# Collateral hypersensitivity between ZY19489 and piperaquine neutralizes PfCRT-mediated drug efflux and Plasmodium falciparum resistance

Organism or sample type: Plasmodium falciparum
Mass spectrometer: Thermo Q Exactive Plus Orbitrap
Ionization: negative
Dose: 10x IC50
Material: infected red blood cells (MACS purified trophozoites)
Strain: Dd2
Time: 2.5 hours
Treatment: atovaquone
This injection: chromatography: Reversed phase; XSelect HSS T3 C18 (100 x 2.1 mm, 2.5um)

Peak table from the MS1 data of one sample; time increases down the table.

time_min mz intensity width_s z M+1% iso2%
20.03 523.412 2.4e5 11 - - -
20.03 369.313 2.4e5 7 - - -
20.03 475.355 1.5e5 6 - - -
20.03 309.255 1.3e5 7 - - -
20.03 455.277 1.0e5 10 - - -
20.03 617.455 8.8e4 2 - - -
20.03 341.281 7.2e4 4 - - -
20.03 415.355 7.1e4 8 - - -
20.04 421.156 2.9e5 5 - - -
20.04 271.192 1.4e5 4 - - -
20.04 526.459 1.2e5 40 - - -
20.04 467.277 9.1e4 28 - - -
20.04 423.153 9.1e4 3 - - -
20.04 283.192 9.0e4 14 - - -
20.04 297.191 8.4e4 8 - - -
20.05 700.989 1.4e5 4 - - -
20.05 388.251 8.8e4 17 - - -
20.05 386.235 8.5e4 5 - - -
20.05 402.286 7.6e4 9 - - -
20.05 306.172 7.2e4 10 - - -
20.05 308.200 5.2e5 5 1 18 32
20.05 479.386 5.2e5 6 1 27 -
20.05 318.208 2.9e5 9 1 19 -
20.05 433.271 1.4e5 68 - - -
20.05 414.229 1.3e5 5 - - -
20.05 455.423 9.4e4 11 - - -
20.05 267.161 8.0e4 3 - - -
20.05 400.250 7.9e4 5 - - -
20.05 389.282 7.6e4 5 - - -
20.05 699.993 7.5e4 2 - - -
20.05 440.266 7.3e4 8 - - -
20.05 288.197 7.0e4 3 - - -
20.06 392.245 5.6e5 9 1 25 -
20.06 397.272 4.6e5 15 - - -
20.06 372.232 4.2e5 7 - - -
20.06 437.303 3.5e5 53 1 26 -
20.06 336.255 3.1e5 10 1 23 -
20.06 357.196 3.0e5 5 - - -
20.06 379.261 3.0e5 34 1 23 -
20.06 365.318 2.0e5 5 - - -
20.06 439.282 1.7e5 47 - - -
20.06 417.277 1.6e5 71 - - -
20.06 336.196 1.3e5 5 - - -
20.06 374.229 1.3e5 6 - - -
20.06 474.371 1.1e5 5 - - -
20.06 418.292 8.8e4 7 - - -
20.06 447.324 8.6e4 6 - - -
20.06 384.215 8.5e4 3 - - -
20.06 413.232 8.4e4 2 - - -
20.06 411.360 8.4e4 11 - - -
20.06 359.193 8.1e4 3 - - -
20.06 410.292 7.5e4 16 - - -
20.07 403.274 2.2e5 9 - - -
20.07 496.413 1.1e5 10 - - -
20.07 414.261 1.0e5 6 - - -
20.07 424.308 7.9e4 10 - - -
20.07 385.344 7.0e4 5 - - -
20.08 330.208 3.4e5 6 1 22 -
20.08 307.203 1.0e5 10 - - -
20.08 401.266 7.2e4 4 - - -
20.09 383.329 2.8e5 6 - - -
20.09 389.240 1.4e5 6 - - -
20.10 359.256 4.7e5 7 1 19 -
20.10 252.197 3.1e5 7 - - -
20.10 253.218 2.5e5 11 - - -
20.10 647.345 9.3e4 4 - - -
20.10 410.275 7.6e4 23 - - -
20.10 431.401 7.1e4 3 - - -
20.11 427.318 7.1e5 9 1 24 -
20.11 355.261 5.7e5 10 1 22 -
20.11 385.308 2.6e5 7 1 21 -
20.11 373.235 2.0e5 8 - - -
20.11 339.266 1.9e5 18 - - -
20.11 375.243 9.4e4 15 - - -
20.11 441.253 8.6e4 3 - - -
20.11 394.280 8.5e4 15 - - -
20.11 430.301 8.2e4 10 - - -
20.11 353.318 7.9e4 14 - - -
20.12 370.260 3.3e5 37 1 22 -
20.12 288.218 3.2e5 6 - - -
20.12 403.261 1.5e5 18 - - -
20.12 422.340 1.4e5 7 - - -
20.12 525.428 1.4e5 17 - - -
20.12 403.307 1.3e5 26 - - -
20.12 477.298 1.2e5 63 - - -
20.12 358.316 1.0e5 7 - - -
20.12 441.407 8.4e4 6 - - -
20.12 331.240 7.4e4 8 - - -
20.12 469.293 7.3e4 11 - - -
20.12 472.413 7.3e4 4 - - -
20.12 434.292 7.0e4 9 - - -
20.12 348.266 6.9e4 6 - - -
20.13 297.219 6.4e5 8 1 17 -
20.13 283.239 4.2e5 6 1 18 -
20.13 344.224 2.3e5 12 - - -
20.13 419.329 1.6e5 22 - - -
20.13 356.281 1.6e5 7 - - -
20.13 413.339 1.1e5 19 - - -
20.13 393.349 1.0e5 7 - - -
20.13 298.239 8.5e4 9 - - -
